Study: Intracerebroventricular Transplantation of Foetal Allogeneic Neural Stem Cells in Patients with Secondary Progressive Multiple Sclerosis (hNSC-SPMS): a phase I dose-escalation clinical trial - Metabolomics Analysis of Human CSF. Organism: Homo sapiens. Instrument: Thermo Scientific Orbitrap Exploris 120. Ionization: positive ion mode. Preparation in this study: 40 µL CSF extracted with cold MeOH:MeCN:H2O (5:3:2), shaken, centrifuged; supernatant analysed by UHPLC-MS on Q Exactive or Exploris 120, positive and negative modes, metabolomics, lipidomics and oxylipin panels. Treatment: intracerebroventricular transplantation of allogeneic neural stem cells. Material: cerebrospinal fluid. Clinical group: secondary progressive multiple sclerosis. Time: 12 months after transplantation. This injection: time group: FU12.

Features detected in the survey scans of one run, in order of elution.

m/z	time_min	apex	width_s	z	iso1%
186.0761	1.98	4.3e4	6	-	-
113.5177	1.98	3.6e4	1	-	-
233.0785	1.98	2.7e5	1	-	-
179.0637	1.98	1.3e5	2	-	-
217.0811	1.98	9.7e4	1	-	-
249.1097	1.98	6.9e4	4	-	-
111.0806	1.98	4.9e4	4	-	-
256.2353	1.98	4.0e4	2	-	-
147.0764	1.98	3.8e4	9	-	-
365.1573	1.98	3.6e4	2	-	-
183.0781	1.98	2.8e5	1	-	-
130.5334	1.98	2.7e5	15	-	-
296.2560	1.98	1.3e5	1	-	-
105.9537	1.98	1.3e5	15	-	-
139.0754	1.98	1.2e5	2	-	-
145.9792	1.98	9.2e4	11	-	-
703.2147	1.98	8.8e4	8	-	-
129.1275	1.98	6.9e4	2	-	-
183.9883	1.98	6.6e4	2	-	-
213.1849	1.98	5.9e4	3	-	-
305.1359	1.98	4.7e4	5	-	-
582.2078	1.98	3.9e4	2	-	-
197.1172	1.98	3.8e4	3	-	-
230.2479	1.99	3.1e5	1	-	-
350.2228	1.99	2.9e5	1	-	-
376.2021	1.99	2.6e5	1	-	-
241.1435	1.99	4.9e4	10	-	-
147.9774	1.99	4.9e4	12	-	-
536.1656	1.99	4.6e4	10	-	-
562.1294	1.99	3.6e4	11	-	-
207.0175	1.99	8.7e4	10	-	-
112.5198	1.99	7.7e4	5	-	-
309.2035	1.99	7.1e4	4	-	-
307.1516	1.99	7.0e4	4	-	-
433.7993	1.99	6.1e4	14	-	-
270.2145	1.99	4.1e4	7	-	-
209.0130	1.99	3.7e4	6	-	-
161.0961	2.00	4.1e5	1	-	-
229.2162	2.00	1.4e5	2	-	-
389.2511	2.00	9.6e4	1	-	-
222.1464	2.00	7.5e4	1	-	-
323.1465	2.00	7.0e4	2	-	-
99.0806	2.00	6.2e4	2	-	-
179.1066	2.00	6.0e4	2	-	-
325.1625	2.00	4.8e4	6	-	-
421.7664	2.00	4.2e4	8	-	-
244.1907	2.00	5.7e5	1	-	-
151.1230	2.00	3.9e5	1	-	-
147.9837	2.00	2.5e5	17	-	-
369.2636	2.00	1.5e5	1	-	-
544.3464	2.00	1.3e5	2	-	-
272.2584	2.00	1.2e5	1	-	-
250.6189	2.00	1.1e5	2	-	-
295.1514	2.00	9.4e4	2	-	-
383.2041	2.00	9.0e4	14	-	-
288.2533	2.00	7.5e4	1	-	-
303.0584	2.00	5.0e4	6	-	-
221.1146	2.00	4.8e4	3	-	-
226.1802	2.01	6.2e5	1	-	-
266.1727	2.01	3.2e5	1	-	-
519.1391	2.01	3.0e5	21	-	-
229.1422	2.01	6.2e4	3	-	-
704.2116	2.01	6.0e4	11	-	-
207.1241	2.01	5.8e4	1	-	-
152.0165	2.01	5.2e4	1	-	-
367.1730	2.01	4.2e4	4	-	-
430.8405	2.01	3.6e4	5	-	-
422.3114	2.01	2.8e5	1	-	-
171.1492	2.01	2.0e5	18	-	-
230.1056	2.01	1.5e5	2	-	-
288.2897	2.01	8.6e4	2	-	-
277.1409	2.01	5.2e4	5	-	-
131.0351	2.01	4.3e4	5	-	-
495.2544	2.01	4.0e4	1	-	-
365.1935	2.02	7.0e4	25	-	-
351.1780	2.02	4.9e4	7	-	-
369.3516	2.02	4.7e4	14	-	-
251.2006	2.02	4.4e4	8	-	-
319.1516	2.02	4.3e4	3	-	-
114.0915	2.02	3.7e4	5	-	-
379.1729	2.02	3.7e4	7	-	-
186.1308	2.02	3.4e5	10	1	8
297.1671	2.02	1.6e5	1	-	-
434.3058	2.02	9.5e4	13	2	66
397.3245	2.02	8.7e4	11	-	-
137.1074	2.02	7.9e4	2	-	-
776.2329	2.02	5.7e5	11	1	66
304.2847	2.02	5.0e5	2	1	16
145.0760	2.02	3.8e5	1	-	-
538.1448	2.02	3.4e5	8	1	57
521.1184	2.02	2.1e5	8	1	36
245.2112	2.02	7.1e4	5	-	-
453.1886	2.02	6.3e4	2	-	-
311.1465	2.02	4.5e4	4	-	-
161.0812	2.03	3.0e5	1	-	-
113.0711	2.03	2.9e5	1	-	-
85.0761	2.03	1.3e5	2	-	-
199.1304	2.03	1.2e5	1	-	-
110.0714	2.03	6.4e4	2	-	-
113.5175	2.03	4.5e4	6	-	-
407.7559	2.03	3.9e4	4	-	-
230.2479	2.03	3.2e5	1	-	-
263.1253	2.03	1.2e5	2	-	-
355.1323	2.03	1.1e5	1	-	-
371.8187	2.03	4.7e4	6	-	-
383.2407	2.03	4.4e4	2	-	-
279.0393	2.04	6.1e5	1	-	-
130.5217	2.04	1.4e5	12	-	-
636.1480	2.04	7.2e4	16	-	-
321.1672	2.04	7.0e4	5	-	-
420.7637	2.04	3.1e5	14	2	51
227.2006	2.04	2.8e5	1	-	-
543.1004	2.04	1.7e5	8	-	-
267.1928	2.04	1.3e5	3	-	-
256.2999	2.04	1.1e5	1	-	-
253.0753	2.04	9.5e4	1	-	-
237.1459	2.04	7.1e4	4	-	-
339.1414	2.04	5.8e4	1	-	-
335.1830	2.04	4.1e4	7	-	-
214.2529	2.04	3.7e4	1	-	-
415.0524	2.05	4.8e5	2	1	20
357.0493	2.05	2.5e5	2	-	-
338.2666	2.05	1.3e5	1	-	-
258.2064	2.05	1.1e5	2	-	-
197.1536	2.05	5.4e4	7	-	-
545.0974	2.05	5.3e4	7	-	-
385.3330	2.05	4.5e4	7	-	-
359.0287	2.05	3.9e4	2	-	-
146.0812	2.05	3.8e4	5	-	-
359.0462	2.05	3.6e4	1	-	-
413.2664	2.05	3.5e5	8	1	25
311.1829	2.05	1.8e5	2	-	-
343.2955	2.05	1.6e5	1	-	-
236.1620	2.05	1.3e5	1	-	-
265.1409	2.05	9.7e4	1	-	-
214.1801	2.05	7.0e4	1	-	-
243.1592	2.05	6.5e4	1	-	-
447.2930	2.05	6.5e4	1	-	-
351.2143	2.05	5.7e4	10	-	-
523.1152	2.05	5.6e4	9	-	-
271.1904	2.05	5.3e4	2	-	-
209.1536	2.06	5.6e5	1	-	-
391.2844	2.06	3.9e5	8	-	-
406.8397	2.06	1.3e5	6	-	-
741.1959	2.06	8.7e4	20	-	-
544.1005	2.06	8.1e4	7	-	-
293.1722	2.06	8.0e4	4	-	-
704.5790	2.06	6.3e4	11	-	-
434.2733	2.06	4.0e4	7	-	-
234.1138	2.06	1.2e5	1	-	-
269.1385	2.06	6.7e4	6	-	-
453.1549	2.06	4.0e4	1	-	-
375.2119	2.07	3.6e5	2	1	23
213.6004	2.07	3.4e5	2	2	25
398.3408	2.07	2.2e5	8	-	-
277.2161	2.07	1.1e5	2	-	-
251.1614	2.07	6.5e4	4	-	-
125.0962	2.07	5.6e4	1	-	-
496.3403	2.07	5.4e4	2	-	-
287.2218	2.07	5.2e4	1	-	-
255.1586	2.07	3.7e4	7	-	-
302.3054	2.07	4.7e5	1	1	19
387.2742	2.07	3.7e5	2	1	23
277.1282	2.07	2.9e5	1	-	-
235.1304	2.07	1.5e5	2	-	-
318.3003	2.07	1.3e5	1	-	-
90.0083	2.07	1.2e5	1	-	-
443.1993	2.07	1.2e5	2	-	-
392.2877	2.07	1.1e5	7	-	-
385.1672	2.07	1.0e5	1	-	-
185.1172	2.07	8.6e4	2	-	-
230.1056	2.07	8.5e4	1	-	-
511.1870	2.07	8.4e4	1	-	-
426.1940	2.07	7.7e4	1	-	-
411.1886	2.07	7.4e4	1	-	-
349.1986	2.07	5.5e4	8	-	-
265.1772	2.07	4.8e4	4	-	-
337.2350	2.07	4.4e4	6	-	-
309.1672	2.07	3.9e4	3	-	-
206.5127	2.07	6.2e5	1	2	14
258.2792	2.07	3.5e5	1	-	-
361.0363	2.07	3.5e5	1	1	14
299.0618	2.07	3.5e5	2	-	-
397.3327	2.07	1.8e5	7	2	54
213.1418	2.07	1.7e5	10	-	-
340.0531	2.07	1.5e5	1	-	-
407.0418	2.07	1.3e5	1	-	-
322.0777	2.07	1.1e5	1	-	-
370.9917	2.07	1.1e5	1	-	-
341.0512	2.07	1.1e5	1	-	-
327.1416	2.07	9.2e4	1	-	-
218.0206	2.07	8.7e4	1	-	-
451.2303	2.07	8.7e4	1	-	-
544.3465	2.07	8.4e4	1	-	-
281.0510	2.07	8.4e4	1	-	-
207.5111	2.07	7.6e4	1	-	-
316.2847	2.07	7.6e4	2	-	-
412.0181	2.07	6.8e4	1	-	-
391.3329	2.07	6.3e4	8	2	66
460.9613	2.07	6.1e4	2	-	-
